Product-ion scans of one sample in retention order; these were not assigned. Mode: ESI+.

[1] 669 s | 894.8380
peak 324.0956 / 1
peak 509.4423 / 5
peak 551.4970 / 3
peak 576.3779 / 1
peak 579.5305 / 16
peak 593.5501 / 3
peak 607.5636 / 42
peak 607.5957 / 3
peak 621.5648 / 1
peak 621.5895 / 14
peak 635.5612 / 1
peak 635.6096 / 4
peak 649.5994 / 7
peak 649.6317 / 3
peak 663.6328 / 2
peak 700.5027 / 8
peak 809.5848 / 3
peak 809.6310 / 2
peak 817.6784 / 2
peak 829.6558 / 10
peak 829.7062 / 3
peak 859.7011 / 9
peak 894.8383 / 100

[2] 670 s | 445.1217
peak 73.0488 / 14
peak 116.9673 / 6
peak 147.0625 / 20
peak 217.0179 / 12
peak 223.0738 / 16
peak 324.9076 / 39
peak 341.0178 / 100
peak 342.8923 / 5
peak 359.0324 / 41
peak 362.9386 / 10
peak 384.9303 / 26
peak 403.3459 / 5
peak 427.0021 / 32
peak 427.0304 / 39
peak 429.0889 / 78
peak 429.1294 / 22

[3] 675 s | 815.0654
peak 184.0727 / 2
peak 232.9818 / 3
peak 324.9095 / 7
peak 427.0106 / 56
peak 445.0200 / 8
peak 603.0273 / 100
peak 621.0381 / 82
peak 621.0893 / 3
peak 710.9200 / 3
peak 797.0575 / 64
peak 815.0648 / 46

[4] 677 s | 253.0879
peak 59.0642 / 42
peak 88.9386 / 3
peak 114.9527 / 4
peak 116.9690 / 80
peak 134.9791 / 6
peak 152.9903 / 2
peak 195.0363 / 100
peak 253.0895 / 7

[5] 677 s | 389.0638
peak 116.9690 / 36
peak 134.9791 / 5
peak 152.9892 / 3
peak 195.0364 / 100
peak 371.0545 / 17
peak 389.0628 / 5

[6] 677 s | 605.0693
peak 217.0187 / 100
peak 411.0466 / 81
peak 587.0682 / 4
peak 605.0743 / 12

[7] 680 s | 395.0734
peak 98.9412 / 5
peak 140.9869 / 11
peak 158.9952 / 3
peak 201.0442 / 100
peak 219.0536 / 5
peak 232.9830 / 4
peak 335.0484 / 3
peak 395.0719 / 57

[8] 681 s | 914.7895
peak 165.0912 / 14
peak 429.3717 / 9
peak 486.4293 / 21
peak 720.5667 / 1
peak 911.9231 / 1
peak 914.7940 / 100

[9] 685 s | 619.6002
peak 57.0753 / 1
peak 85.1028 / 1
peak 197.2303 / 1
peak 617.6636 / 1
peak 619.6005 / 100

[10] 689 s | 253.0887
peak 59.0645 / 44
peak 88.9385 / 3
peak 114.9532 / 3
peak 116.9689 / 79
peak 134.9792 / 6
peak 152.9890 / 3
peak 195.0363 / 100
peak 253.0891 / 10

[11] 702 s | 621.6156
peak 57.0382 / 1
peak 57.0730 / 2
peak 85.1009 / 1
peak 116.9691 / 1
peak 195.0366 / 11
peak 235.1608 / 1
peak 279.1152 / 1
peak 309.0483 / 3
peak 324.8983 / 1
peak 335.1721 / 1
peak 427.0107 / 4
peak 427.3354 / 1
peak 509.1823 / 3
peak 565.2594 / 1
peak 586.2984 / 1
peak 591.3742 / 3
peak 603.4920 / 1
peak 621.6162 / 100

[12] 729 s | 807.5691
peak 184.0733 / 12
peak 185.0757 / 1
peak 624.4985 / 2
peak 696.3257 / 2
peak 722.4805 / 13
peak 744.4633 / 11
peak 747.2673 / 1
peak 748.4814 / 1
peak 748.5048 / 1
peak 748.5511 / 1
peak 807.5715 / 100

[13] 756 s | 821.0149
peak 217.0176 / 4
peak 239.0000 / 25
peak 353.0403 / 2
peak 393.0364 / 37
peak 433.0265 / 41
peak 450.9767 / 11
peak 473.3353 / 2
peak 521.4550 / 5
peak 540.8890 / 4
peak 547.4730 / 3
peak 549.4839 / 6
peak 575.4968 / 3
peak 584.9480 / 4
peak 584.9805 / 3
peak 609.0471 / 45
peak 626.9963 / 100
peak 627.0566 / 26
peak 743.6190 / 8
peak 785.6616 / 2
peak 785.6865 / 3
peak 803.0721 / 39
peak 803.6810 / 4

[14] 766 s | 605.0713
peak 217.0179 / 100
peak 397.0268 / 3
peak 411.0463 / 84
peak 479.0319 / 4
peak 561.0305 / 3
peak 587.0547 / 6
peak 605.0703 / 15

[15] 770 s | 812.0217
peak 441.9862 / 10
peak 515.9027 / 5
peak 575.9569 / 4
peak 618.0040 / 100
peak 812.0325 / 28

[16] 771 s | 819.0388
peak 217.0172 / 2
peak 350.9889 / 1
peak 393.0362 / 41
peak 431.0048 / 7
peak 448.9892 / 3
peak 603.0286 / 5
peak 607.0226 / 8
peak 625.0292 / 12
peak 625.0721 / 2
peak 626.9973 / 1
peak 756.9816 / 1
peak 801.0494 / 8
peak 819.0412 / 100

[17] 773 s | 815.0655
peak 232.9826 / 2
peak 324.9070 / 6
peak 427.0115 / 57
peak 445.0203 / 4
peak 603.0289 / 100
peak 621.0398 / 94
peak 797.0583 / 67
peak 815.0673 / 43

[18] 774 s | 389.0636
peak 116.9690 / 34
peak 134.9787 / 5
peak 152.9896 / 2
peak 195.0365 / 100
peak 371.0543 / 17
peak 389.0658 / 6

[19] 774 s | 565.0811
peak 116.9687 / 3
peak 195.0358 / 26
peak 268.9502 / 4
peak 310.9962 / 6
peak 329.0072 / 15
peak 353.0440 / 3
peak 371.0545 / 100
peak 565.0834 / 7

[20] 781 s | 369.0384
peak 116.9689 / 12
peak 156.9987 / 3
peak 193.0210 / 12
peak 195.0339 / 21
peak 369.0362 / 100

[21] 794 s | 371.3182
peak 116.9686 / 56
peak 134.9788 / 5
peak 159.0145 / 2
peak 184.8559 / 5
peak 195.0359 / 100
peak 268.9499 / 13
peak 295.0010 / 2
peak 310.9957 / 13
peak 329.0063 / 33
peak 353.0431 / 8

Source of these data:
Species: Homo sapiens
Study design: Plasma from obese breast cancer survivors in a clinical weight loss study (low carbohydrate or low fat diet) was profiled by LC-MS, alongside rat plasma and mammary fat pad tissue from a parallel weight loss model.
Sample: method: QTOF positive mode; material: plasma
Title: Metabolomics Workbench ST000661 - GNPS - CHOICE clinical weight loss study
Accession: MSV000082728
